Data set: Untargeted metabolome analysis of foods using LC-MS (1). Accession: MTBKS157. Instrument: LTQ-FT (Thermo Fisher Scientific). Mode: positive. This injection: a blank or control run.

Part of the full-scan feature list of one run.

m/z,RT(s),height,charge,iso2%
789.114,4735,5.0e3,-,-
1380.901,4735,3.7e3,-,-
920.620,4735,2.7e3,-,-
311.221,4737,6.1e3,-,-
424.916,4737,3.2e3,-,-
458.277,4739,2.6e3,-,-
392.287,4740,3.1e3,-,-
297.242,4742,4.2e3,-,-
355.230,4742,3.4e3,-,-
920.641,4742,3.1e3,-,-
390.303,4744,3.0e3,1,-
422.256,4745,3.1e3,-,-
332.279,4745,2.7e3,-,-
424.929,4747,3.4e3,-,-
394.578,4747,3.4e3,-,-
613.795,4747,3.2e3,-,-
690.519,4747,3.1e3,-,-
690.505,4749,5.7e3,-,-
311.221,4749,5.5e3,-,-
613.784,4749,5.5e3,-,-
552.409,4749,3.8e3,-,-
424.932,4749,3.1e3,-,-
789.140,4751,4.5e3,-,-
378.285,4751,4.3e3,-,-
378.248,4752,2.6e3,-,-
283.263,4754,2.7e3,-,-
249.206,4754,2.6e3,-,-
297.242,4756,3.8e3,-,-
381.243,4756,3.3e3,-,-
357.245,4756,2.9e3,-,-
394.566,4756,2.7e3,-,-
789.102,4757,3.3e3,-,-
413.233,4757,2.7e3,-,-
313.237,4759,2.8e3,-,-
424.910,4759,2.7e3,-,-
458.278,4761,3.4e3,-,-
789.120,4762,5.5e3,-,-
552.394,4762,4.9e3,-,-
424.921,4762,4.5e3,-,-
394.570,4762,4.2e3,-,-
460.330,4762,3.2e3,-,-
502.177,4762,3.1e3,-,-
332.279,4766,2.9e3,-,-
789.085,4767,5.8e3,-,-
552.366,4767,4.8e3,-,-
378.285,4767,4.7e3,-,-
424.900,4767,4.7e3,-,-
394.551,4767,4.2e3,-,-
440.267,4767,3.9e3,-,-
355.230,4767,3.3e3,-,-
1380.860,4767,3.3e3,-,-
460.308,4767,3.3e3,-,-
249.206,4767,3.1e3,-,-
502.153,4767,3.0e3,-,-
342.254,4767,2.9e3,-,-
422.256,4767,2.7e3,-,-
311.221,4769,5.5e3,-,-
552.374,4769,3.0e3,-,-
344.269,4773,3.6e3,-,-
690.472,4774,6.0e3,-,-
789.106,4774,4.7e3,-,-
378.248,4774,2.7e3,-,-
920.617,4774,2.6e3,-,-
1380.896,4776,3.4e3,-,-
253.086,4778,6.4e3,1,-
297.242,4778,4.7e3,-,-
378.212,4778,2.8e3,-,-
394.573,4778,2.7e3,-,-
552.384,4780,5.0e3,-,-
502.169,4780,2.9e3,-,-
390.303,4783,3.4e3,-,-
458.278,4783,3.0e3,-,-
413.232,4783,2.8e3,-,-
789.079,4785,5.1e3,-,-
297.242,4785,4.1e3,1,-
440.267,4785,3.8e3,-,-
920.588,4785,2.9e3,-,-
552.366,4787,4.4e3,-,-
1104.706,4789,2.9e3,-,-
360.274,4790,4.3e3,-,-
440.267,4790,4.2e3,-,-
394.557,4790,2.9e3,-,-
502.159,4790,2.7e3,-,-
271.209,4792,3.7e3,-,-
394.298,4794,6.3e3,-,-
613.729,4794,6.1e3,-,-
424.907,4796,3.0e3,-,-
253.086,4797,6.5e3,-,-
297.242,4797,4.6e3,-,-
789.096,4797,4.4e3,-,-
390.303,4797,2.9e3,-,-
342.254,4797,2.9e3,-,-
373.240,4801,5.5e3,1,-
311.221,4801,5.1e3,-,-
613.763,4801,5.0e3,-,-
789.112,4802,5.2e3,-,-
552.383,4802,4.8e3,-,-
424.912,4802,4.0e3,-,-
460.320,4802,3.1e3,-,-
552.389,4802,3.0e3,-,-
